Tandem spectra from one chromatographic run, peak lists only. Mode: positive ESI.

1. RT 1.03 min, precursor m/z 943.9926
strong (>30%): 943.9896
medium (5-30%): 692.6476 582.7552 451.1290 361.8080 838.6159
weak (<5%): 929.1145 778.5786

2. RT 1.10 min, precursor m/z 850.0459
strong (>30%): 808.0067
medium (5-30%): 808.9973 809.9811 197.0454 482.9096 538.8298 606.2131 396.9622 564.7200 615.7976 808.1239 576.9111 590.6986 495.8946 661.9155 649.1116 539.9035 523.8136
weak (<5%): 719.8000 545.2137

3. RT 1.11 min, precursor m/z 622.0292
strong (>30%): 622.0314
medium (5-30%): 539.9966 477.9866 333.1164 290.9288 405.4104 309.9650 472.8530 420.9122 336.8211 369.9225
weak (<5%): 557.2482 287.9367 431.9171 408.8221 270.9651 361.1967 373.9818 433.9368 380.9768 407.0660 415.9488

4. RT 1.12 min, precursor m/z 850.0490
strong (>30%): 807.9964
medium (5-30%): 809.0193 695.0432 602.7687 608.9373 640.8394 573.9653 575.5188 514.7404 530.8636 583.9655 796.0223 808.8591 484.8551 572.8585
weak (<5%): 662.7692 597.9478 637.8179 810.0034 675.9759 809.2906 213.9762

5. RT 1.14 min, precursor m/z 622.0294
strong (>30%): 622.0322
medium (5-30%): 477.9897 540.0035 269.1396 425.0613 289.9373 274.9239 249.1621 445.0603 475.9852 508.9536 378.7162 508.8328 458.8955 335.8826 498.9639 559.7214 503.2468 558.0250
weak (<5%): 486.8212

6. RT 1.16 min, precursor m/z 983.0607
strong (>30%): 921.9992
medium (5-30%): 923.0308 670.6823 249.0802 576.8912 817.8328 270.0925 608.8929 670.9318 905.9370 771.0925 555.8527 946.1420 658.8593 668.7422 729.8096 877.0644 922.1021
weak (<5%): 762.7203 740.9283

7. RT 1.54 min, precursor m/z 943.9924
strong (>30%): 943.9888
medium (5-30%): 415.2068 603.8411 707.3079 677.0619 618.8827 657.9128 574.7872 635.6729 535.9063 769.9704 625.0837 586.7053 753.6006
weak (<5%): 602.9373 622.0378 590.6580 693.5099 641.8155 635.7917 814.6996 646.7296

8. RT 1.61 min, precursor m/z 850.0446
strong (>30%): 807.9982
medium (5-30%): 809.0001 621.7191 712.8348 638.4612 734.3521 723.5580 365.1376 551.3539 552.9517 723.6985 618.8716 478.9476 471.9538 708.8969 558.6639
weak (<5%): 507.2638 686.8164 809.8910 650.8978 546.7032 656.8940

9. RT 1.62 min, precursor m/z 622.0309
strong (>30%): 622.0235
medium (5-30%): 540.0089 314.8609 351.9586 477.9933 383.2374 285.1277 326.0981 411.9825 502.4467 375.3972 463.8770 366.8708 541.0511 310.9270
weak (<5%): 335.2268 273.1059 442.8460 579.8387 340.0089 360.8835 389.0519

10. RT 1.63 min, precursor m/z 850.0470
strong (>30%): 807.9930
medium (5-30%): 809.0457 337.1085 518.9184 647.9593 501.7290 670.9893 699.8569 708.8248 470.7542 428.9700 408.8107 308.7634 809.9957 809.0004 655.6982 656.7170 664.8671 603.7089 707.8901 744.3051
weak (<5%): 544.9516

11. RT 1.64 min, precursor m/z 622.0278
strong (>30%): 622.0295
medium (5-30%): 540.0091 558.0198 546.7873 455.9855 446.9300 614.9269 482.1809 425.0981 523.1964 387.9197 541.0013 351.9623 526.8959
weak (<5%): 454.3784 595.8121 473.8547 483.9502 475.9941 476.7801 460.7763 464.8692

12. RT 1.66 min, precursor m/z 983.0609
strong (>30%): 922.0130 923.0067
medium (5-30%): 299.0724 921.9266 859.7957 416.8806 627.1945 723.7722 664.7932 709.1266 742.6780 490.8044 557.9647 791.5101 704.1600 924.0286 648.7279 837.7852 821.0986 606.0301 765.4888 944.0159

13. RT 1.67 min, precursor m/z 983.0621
strong (>30%): 922.0120
medium (5-30%): 923.0123 678.7802 582.0467 533.7510 810.7296 562.8748 661.7319 748.9116 923.9898 943.9711 589.8576 337.1091 912.5775
weak (<5%): 656.1181 623.8643 584.0216 867.1984 772.6537 726.8578

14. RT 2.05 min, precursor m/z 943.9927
strong (>30%): 943.9880
medium (5-30%): 576.3871 670.8630 863.9324 426.0348 520.6875 442.4823 434.0753 540.7986 605.6797 733.0962 509.9590 790.5146 434.8556 681.7851 609.6855 575.8540 718.6837 775.5934 653.9396 621.8509 665.6066

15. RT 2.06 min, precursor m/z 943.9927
strong (>30%): 943.9922
medium (5-30%): 663.9941 871.8586 630.9485 647.9236 263.1692 636.9163 726.7789 770.6511 175.0368 581.9112 702.6747 792.6956 562.7307 748.8147 694.6395 576.6520 585.1240 430.1223 600.7693 554.7757 569.8291

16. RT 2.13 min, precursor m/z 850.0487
strong (>30%): 808.0063
medium (5-30%): 809.0052 482.7840 545.7821 578.8151 809.9942 599.6772 690.8777 459.8097 602.8705 670.7717 587.9489 627.9957 555.7848 781.0407 491.8907 570.9848 808.1098 326.9512 759.0582 816.7899 807.9337

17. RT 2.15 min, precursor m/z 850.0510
strong (>30%): 808.0048
medium (5-30%): 809.0227 524.8724 808.0676 578.7956 217.0375 315.0019 576.8572 725.9426 707.1600 661.9832 753.6930 590.9233 584.0359 591.0783 809.9951 498.9262 594.6424 502.7348 442.8652 613.9153
weak (<5%): 754.1815

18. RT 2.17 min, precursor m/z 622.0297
strong (>30%): 622.0312
medium (5-30%): 477.9985 540.0134 558.0202 358.9993 351.9621 378.9416 374.8343 433.4721 413.9767 418.9293 298.1090 450.9722 444.9052 499.3266 328.9996 526.7327 468.0843 509.9409 455.9517 403.8474 515.1429

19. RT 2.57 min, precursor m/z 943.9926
strong (>30%): 943.9883
medium (5-30%): 669.0872 562.8794 634.7143 402.9374 704.8892 489.9101 692.7038 844.9496 506.8925 289.1525 861.5660 734.1213 526.9241 695.3259 685.1837 762.7902 743.0319 815.1885 551.8888 805.8555 352.0528

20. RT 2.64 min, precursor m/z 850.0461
strong (>30%): 807.9981
medium (5-30%): 809.0099 727.4800 583.9653 680.9236 618.9184 735.2131 591.8539 567.0452 591.7112 564.9728 754.2460 505.0974 592.8278 583.1442 789.0221 692.9256 523.1238 599.8297 685.9554
weak (<5%): 714.7793

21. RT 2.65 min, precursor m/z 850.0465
strong (>30%): 807.9957
medium (5-30%): 287.0224 809.0039 613.1387 597.2632 603.7676 560.9354 772.9551 338.9064 804.8198 402.0928 493.3666 594.9642 700.8602 712.7839 695.9851 543.2341 458.9159 720.9090 664.9188 675.9740 592.9653

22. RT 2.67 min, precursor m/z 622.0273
strong (>30%): 622.0278
medium (5-30%): 290.9248 420.8741 501.9799 208.9654 280.1267 468.7111 525.9588 475.9947 294.9380 362.0210 442.8155 540.0230 549.8510 499.2173 244.9153 603.2525 456.0045 493.9413 442.9128 501.9311 477.9858

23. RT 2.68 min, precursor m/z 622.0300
strong (>30%): 622.0360
medium (5-30%): 540.0120 254.0044 317.0455 232.8443 292.9357 346.9645 373.0002 432.0312 523.8618 464.8768 323.0579 339.2458 564.7139 290.9242 415.8258 529.1899 354.9330
weak (<5%): 534.9237 369.0101 517.1350 493.1779

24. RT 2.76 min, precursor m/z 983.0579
strong (>30%): 922.0153
medium (5-30%): 355.0916 923.0272 471.4569 359.0223 664.9376 729.8513 337.1140 983.0723 819.9726 925.2153 760.0299 297.2329 379.0457 382.8930 924.0208 703.7148 301.0667 487.3368 709.8230 944.0143 733.7566

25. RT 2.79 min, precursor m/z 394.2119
strong (>30%): 394.2148 318.0053 251.1324 374.1931 314.0899 263.0436 334.2507 342.0294
medium (5-30%): 328.9243 344.8519

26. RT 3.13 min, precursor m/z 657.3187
strong (>30%): 657.3236
medium (5-30%): 556.2755 557.2778 504.1602 416.9430 214.8473 329.9664 568.9518 504.8489 383.0377 595.3184 413.1729 281.8951 524.8730 556.6018 417.1346 639.3122 389.0251 464.0534 302.0455 452.6808 454.9727

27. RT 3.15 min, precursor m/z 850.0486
strong (>30%): 807.9974
medium (5-30%): 422.4214 809.0148 419.0764 696.0107 646.9904 570.8871 687.9163 550.8291 446.1205 750.7858 439.0282 651.2368 612.1063 592.1641 795.1318 646.9034
weak (<5%): 356.8845 457.0369 545.9033 614.5662 835.2611

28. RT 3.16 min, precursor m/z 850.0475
strong (>30%): 808.0004
medium (5-30%): 676.0052 778.4020 241.1054 315.1760 462.0560 696.0635 716.6724 813.7010 654.7869 428.8365 809.9885 563.9911 807.9247 444.8764 544.7569 414.8773 558.7092 747.7253 753.2548 586.8498 809.0034

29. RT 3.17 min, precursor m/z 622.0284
strong (>30%): 622.0302
medium (5-30%): 475.9912 337.1915 405.1110 436.0934 558.0119 331.9837 427.9803 387.0719 415.9586 477.9998 540.0265 388.0081 388.8991 606.0469 292.9846
weak (<5%): 440.9182 469.1278 395.9578 605.2264 205.0037 416.9347

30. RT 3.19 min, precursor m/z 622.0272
strong (>30%): 622.0291 540.0126
medium (5-30%): 257.0098 558.0118 385.4002 439.9554 518.0079 559.0239 383.9069 483.6666 338.1796 394.9757 500.9362 385.0607 373.9686 427.1006 527.8723 341.0298 523.0588 364.8502 550.8494 330.2082

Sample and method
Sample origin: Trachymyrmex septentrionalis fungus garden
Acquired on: maXis
Method: C18 reversed phase, ESI, maXis Q-TOF
Extract: dichloromethane/methanol
Material: fungus garden
Data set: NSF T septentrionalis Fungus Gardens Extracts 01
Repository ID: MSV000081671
